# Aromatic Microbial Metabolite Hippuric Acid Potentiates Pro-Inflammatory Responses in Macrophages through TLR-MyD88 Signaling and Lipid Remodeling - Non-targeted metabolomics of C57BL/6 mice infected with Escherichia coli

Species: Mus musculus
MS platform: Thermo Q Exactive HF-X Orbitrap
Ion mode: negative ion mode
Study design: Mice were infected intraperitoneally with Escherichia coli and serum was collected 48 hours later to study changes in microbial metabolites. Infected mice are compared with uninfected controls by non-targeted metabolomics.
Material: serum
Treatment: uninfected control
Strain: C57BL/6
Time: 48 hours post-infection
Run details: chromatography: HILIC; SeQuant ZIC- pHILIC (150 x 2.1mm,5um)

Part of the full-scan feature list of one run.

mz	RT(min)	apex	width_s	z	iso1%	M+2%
112.985	0.09	2.6e6	10	-	-	-
237.125	0.22	2.6e6	13	-	-	-
91.022	0.24	3.1e6	6	-	-	-
143.108	0.24	2.9e6	13	-	-	-
121.029	0.24	2.0e6	5	-	-	-
129.092	0.24	1.0e6	28	-	-	-
91.022	0.28	3.1e6	11	-	-	-
135.971	0.32	4.4e5	24	-	-	-
85.029	0.34	6.5e5	6	-	-	-
96.970	0.34	6.3e5	5	-	-	-
172.958	0.34	6.2e5	24	-	-	-
143.108	0.36	2.7e6	8	-	-	-
157.123	0.36	2.1e6	9	-	-	-
163.113	0.36	8.6e5	10	-	-	-
85.029	0.45	6.7e5	13	-	-	-
237.124	0.47	2.6e6	5	-	-	-
87.045	0.47	1.9e6	25	-	-	-
84.009	0.47	1.4e6	17	-	-	-
138.020	0.49	3.4e6	9	-	-	-
227.202	0.49	1.5e6	17	-	-	-
89.024	0.49	9.5e5	44	1	4	-
163.113	0.49	8.9e5	13	-	-	-
96.970	0.51	6.8e5	18	-	-	-
101.061	0.53	2.1e6	5	-	-	-
154.087	0.55	5.0e5	9	-	-	-
76.970	0.58	5.7e5	25	-	-	-
91.022	0.60	3.3e6	17	-	-	-
112.986	0.60	2.7e6	10	-	-	-
129.092	0.60	1.0e6	6	-	-	-
138.020	0.62	3.5e6	8	-	-	-
143.108	0.62	3.0e6	11	-	-	-
121.029	0.62	2.0e6	21	-	-	-
101.061	0.62	2.0e6	14	-	-	-
213.015	0.62	3.9e5	62	-	-	-
85.029	0.66	6.7e5	8	1	5	-
76.970	0.66	6.2e5	5	-	-	-
163.113	0.68	8.9e5	9	-	-	-
138.020	0.74	3.3e6	6	-	-	-
143.108	0.74	2.8e6	6	-	-	-
73.029	0.74	1.2e6	8	-	-	-
172.958	0.74	7.0e5	17	-	-	-
129.092	0.80	1.0e6	5	-	-	-
163.113	0.81	8.9e5	15	-	-	-
143.108	0.85	2.8e6	13	-	-	-
95.980	0.85	5.2e5	17	-	-	-
75.009	0.87	2.0e6	18	-	-	-
169.098	0.87	1.0e6	27	-	-	-
135.971	0.87	4.9e5	31	-	-	-
115.076	0.89	2.3e6	13	-	-	-
101.061	0.89	2.1e6	10	-	-	-
121.029	0.89	2.1e6	21	-	-	-
171.139	0.89	1.5e6	26	-	-	-
172.958	0.91	7.0e5	15	-	-	-
91.022	0.95	3.2e6	21	-	-	-
76.970	0.95	6.3e5	6	-	-	-
85.029	0.99	7.1e5	26	-	-	-
138.020	1.02	3.4e6	17	-	-	-
170.997	1.02	8.2e5	21	-	-	-
93.001	1.02	4.2e5	57	-	-	-
73.029	1.04	1.2e6	14	-	-	-
89.024	1.04	9.6e5	26	-	-	-
172.958	1.04	6.3e5	5	-	-	-
76.970	1.04	5.6e5	5	-	-	-
91.022	1.06	3.2e6	6	-	-	-
95.980	1.06	5.4e5	9	-	-	-
309.016	1.16	2.6e6	9	2	20	-
308.017	1.16	1.5e6	8	2	23	-
310.015	1.16	1.2e6	8	2	24	-
325.997	1.16	8.4e5	8	-	-	-
326.995	1.18	6.3e5	7	-	-	-
292.036	1.18	5.5e5	6	-	-	-
324.998	1.18	4.1e5	8	-	-	-
291.037	1.18	3.1e5	7	-	-	-
313.217	1.20	4.1e5	5	-	-	-
250.125	1.20	3.7e5	6	-	-	-
263.202	1.21	2.3e6	11	2	31	-
289.217	1.21	2.0e6	8	2	35	-
262.194	1.21	1.6e6	8	-	-	-
489.278	1.21	9.9e5	5	-	-	-
551.469	1.21	7.2e5	5	-	-	-
579.442	1.21	6.6e5	6	-	-	-
605.459	1.21	6.4e5	6	-	-	-
276.712	1.21	4.6e5	5	-	-	-
286.194	1.21	3.9e5	5	-	-	-
239.704	1.21	3.2e5	3	-	-	-
250.194	1.23	5.0e6	8	2	53	-
465.305	1.23	4.5e6	7	1	26	-
557.458	1.23	4.2e6	9	1	37	-
296.236	1.23	4.0e6	6	-	-	-
237.186	1.23	3.8e6	7	-	-	-
252.210	1.23	3.5e6	7	2	36	-
275.231	1.23	3.3e6	8	-	-	-
302.225	1.23	3.1e6	7	2	30	-
533.458	1.23	2.2e6	9	1	35	-
309.174	1.23	2.1e6	8	-	-	-
267.735	1.23	1.9e6	6	-	-	-
293.179	1.23	1.9e6	6	-	-	-
277.719	1.23	1.9e6	8	-	-	-
503.411	1.23	1.9e6	11	-	-	-
290.225	1.23	1.7e6	5	-	-	-
